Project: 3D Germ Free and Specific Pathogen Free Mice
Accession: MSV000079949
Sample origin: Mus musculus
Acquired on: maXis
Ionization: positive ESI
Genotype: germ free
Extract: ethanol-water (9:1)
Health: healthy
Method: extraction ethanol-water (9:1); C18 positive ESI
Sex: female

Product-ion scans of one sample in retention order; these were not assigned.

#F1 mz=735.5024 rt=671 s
TOP (> 60 %): 239.093	735.497
HIGH (25–60 %): 257.110	495.336	731.531	733.503	733.540
MID (5–25 %): 111.931	179.074	184.072	186.130	193.087	193.121	208.957	282.085	295.150	313.196	400.237	447.298	560.401	612.932	676.474

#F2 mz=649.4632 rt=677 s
TOP (> 60 %): 647.450	649.466
MID (5–25 %): 98.929	183.067	184.886	200.124	213.076	216.928	278.191	288.733	303.145	311.182	335.222	366.894	463.149	495.321	500.244	520.578	536.327	537.341	646.154	646.523

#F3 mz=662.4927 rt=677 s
TOP (> 60 %): 662.495
MID (5–25 %): 75.972	123.047	176.064	200.954	214.079	226.956	232.900	233.084	264.266	280.796	294.947	344.766	349.094	399.245	402.230	403.155	457.320	550.358	624.484	658.583	659.262

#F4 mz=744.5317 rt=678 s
TOP (> 60 %): 744.537
HIGH (25–60 %): 742.518
MID (5–25 %): 87.051	109.112	117.097	118.097	233.178	233.237	286.962	289.148	293.917	315.192	316.199	452.279	452.790	483.084	517.299	612.407	632.437	633.424	696.579	741.536

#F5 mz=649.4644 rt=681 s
TOP (> 60 %): 649.463
HIGH (25–60 %): 647.447
MID (5–25 %): 213.080	214.086	305.174	477.313	535.325	537.338	589.451
LOW (≤ 5 %): 158.966	195.072	231.094	270.981	282.314	357.348	365.195	408.249	425.217	429.179	440.061	521.958	573.386

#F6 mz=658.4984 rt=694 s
TOP (> 60 %): 656.488	658.498
HIGH (25–60 %): 544.356
MID (5–25 %): 82.952	98.925	161.061	179.068	225.082	264.172	284.989	356.100	387.207	429.360	432.245	434.251	437.226	488.298	489.314	545.366	546.376	609.528	625.389

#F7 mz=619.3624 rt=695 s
TOP (> 60 %): 619.364
MID (5–25 %): 70.102	153.023	159.970	170.065	172.989	234.912	244.999	264.906	282.327	288.938	300.813	316.998	317.200	337.022	349.016	375.110	375.276	459.259	485.162	490.105	617.397

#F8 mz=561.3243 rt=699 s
TOP (> 60 %): 559.516	561.322
HIGH (25–60 %): 559.381
MID (5–25 %): 90.984	135.011	158.974	166.105	207.102	209.083	232.982	233.049	239.124	255.229	274.978	282.893	426.330	445.474	515.322	516.324	517.337	523.240	527.624

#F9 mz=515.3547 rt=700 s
TOP (> 60 %): 515.355
MID (5–25 %): 82.954	133.098	138.980	148.042	150.933	176.067	179.880	190.936	232.979	239.069	242.861	288.163	310.013	337.804	343.189	378.287	387.146	512.402	513.245	513.373	513.412

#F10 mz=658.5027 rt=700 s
TOP (> 60 %): 658.502
MID (5–25 %): 216.928	434.248	435.254	546.374	547.376	548.367	656.481
LOW (≤ 5 %): 89.073	123.050	131.036	151.083	174.178	225.080	226.960	264.121	333.198	409.776	416.239	544.365	553.901	655.511

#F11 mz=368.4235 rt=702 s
TOP (> 60 %): 368.422
MID (5–25 %): 93.077	139.082	149.138	164.005	184.889	185.175	193.180	199.006	251.088	282.179	301.171	303.265	311.146	324.326	325.328
LOW (≤ 5 %): 164.099	269.164	309.123	309.186	320.241	364.973

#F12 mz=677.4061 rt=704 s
TOP (> 60 %): 677.408
MID (5–25 %): 84.087	119.092	162.013	166.160	200.956	208.902	208.946	216.924	232.893	280.299	283.269	300.884	305.307	306.855	334.202	351.168	385.135	542.189	616.494	652.934	674.528

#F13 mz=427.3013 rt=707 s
TOP (> 60 %): 427.302
HIGH (25–60 %): 90.987
MID (5–25 %): 97.112	132.990	158.969	184.895	185.888	189.026	190.913	226.950	233.079	260.037	260.864	288.111	293.195	297.132	312.963	357.149	371.003	383.247	425.284	425.372

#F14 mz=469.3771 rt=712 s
TOP (> 60 %): 82.958	177.091	184.892	215.039	215.066	218.981	268.848	271.124	272.941	283.263	287.174	303.110	363.971	400.990	408.328	467.677	469.380
HIGH (25–60 %): 179.068	319.079	339.324	343.223	467.372

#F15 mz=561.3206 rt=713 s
TOP (> 60 %): 561.323
HIGH (25–60 %): 559.382	559.518
MID (5–25 %): 96.930	176.069	178.064	200.878	226.960	246.997	281.299	290.942	316.011	327.327	330.293	368.830	371.178	388.232	439.139	457.263	515.312	550.899	558.451

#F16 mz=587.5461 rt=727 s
TOP (> 60 %): 587.552
MID (5–25 %): 90.983	127.115	163.015	201.011	213.007	216.931	216.974	226.992	256.829	321.136	331.126	334.313	376.919	418.254	457.324	474.324	474.353	524.354	540.370	551.708	584.526

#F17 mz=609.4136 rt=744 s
TOP (> 60 %): 609.413
MID (5–25 %): 134.026	172.981	181.952	188.027	205.050	209.077	213.016	217.079	220.953	245.118	256.911	301.141	311.288	313.241	353.969	369.202	416.260	467.317	484.301	559.345	588.395

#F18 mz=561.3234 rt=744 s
TOP (> 60 %): 559.518
HIGH (25–60 %): 559.379	561.323
MID (5–25 %): 148.986	158.968	195.100	206.895	226.968	245.059	252.881	274.991	281.136	310.307	324.933	344.969	357.146	367.020	413.026	515.327	526.350	531.195	536.863

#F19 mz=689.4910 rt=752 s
TOP (> 60 %): 689.489
HIGH (25–60 %): 239.055
MID (5–25 %): 200.956	226.957	245.092	272.976	286.006	294.711	336.915	358.203	362.936	372.166	503.167	577.365	577.456	578.362	579.371	619.386	685.439	686.433	687.425	687.885

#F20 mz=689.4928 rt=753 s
TOP (> 60 %): 689.491
MID (5–25 %): 96.922	148.990	155.147	176.961	177.054	181.132	218.918	226.950	281.255	283.155	292.354	295.110	306.225	431.160	492.853	555.330	577.368	578.384	579.406	672.431	687.437

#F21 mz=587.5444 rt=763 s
TOP (> 60 %): 587.548
MID (5–25 %): 90.985	104.014	124.090	135.011	148.988	158.973	175.074	184.894	186.129	216.924	218.919	242.287	245.840	261.066	383.087	385.174	388.306	397.305	517.136	565.382	585.485

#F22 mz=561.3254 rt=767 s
TOP (> 60 %): 559.383	559.518	561.327
HIGH (25–60 %): 515.322
MID (5–25 %): 148.989	153.095	216.925	220.078	221.008	222.968	233.107	261.036	277.182	280.162	420.437	426.738	445.106	474.839	527.967	558.526	559.597	559.639

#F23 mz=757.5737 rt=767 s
TOP (> 60 %): 757.578
MID (5–25 %): 97.073	107.976	158.962	163.013	171.969	176.144	186.119	197.111	218.923	226.954	323.103	374.243	385.911	388.858	417.118	420.878	436.779	452.797	554.216	645.443	755.455

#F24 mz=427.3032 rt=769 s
TOP (> 60 %): 427.301
MID (5–25 %): 90.984	121.064	158.968	183.061	188.963	231.102	243.955	257.182	272.859	295.160	324.356	343.126	357.264	358.219	358.991	369.190	382.185	385.149	386.976	425.140	425.289

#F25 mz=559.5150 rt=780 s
TOP (> 60 %): 559.515
HIGH (25–60 %): 160.042	515.316	557.435	557.469
MID (5–25 %): 88.057	90.983	121.007	139.017	148.937	166.100	216.929	225.014	226.961	271.128	337.102	359.239	428.392	433.008	435.187	514.089	516.382

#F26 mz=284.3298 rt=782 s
TOP (> 60 %): 284.326
MID (5–25 %): 80.955	90.983	97.073	120.992	125.141	136.100	148.989	149.058	151.079	182.894	184.103	204.091	208.108	211.096	216.920	217.078	218.912	234.906	240.233	243.033	268.127

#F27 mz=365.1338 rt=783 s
TOP (> 60 %): 71.000	90.981	138.862	158.971	162.053	163.029	163.166	183.188	184.891	228.029	349.323	363.182
HIGH (25–60 %): 187.103	231.984	283.011	320.283	351.049	363.288

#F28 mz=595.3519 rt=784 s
TOP (> 60 %): 537.393
MID (5–25 %): 87.057	101.101	116.061	188.916	214.812	226.950	274.141	299.126	306.000	312.302	316.698	409.216	438.215	481.282	498.413	525.391	538.202	538.391	538.467	549.371	553.310

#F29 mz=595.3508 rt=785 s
TOP (> 60 %): 537.394
HIGH (25–60 %): 538.397
MID (5–25 %): 80.957	138.937	158.971	162.991	216.971	288.101	299.003	306.995	311.312	370.206	371.224	539.404	539.445	540.394	553.469	572.367	593.295	593.373	593.440	595.351

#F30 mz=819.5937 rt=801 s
TOP (> 60 %): 184.076
HIGH (25–60 %): 633.579	634.593
MID (5–25 %): 85.111	99.126	109.114	138.058	151.151	182.027	185.076	293.294	293.324	341.303	513.436	633.657	635.585	737.051	748.738	753.548	769.936	816.645	816.762
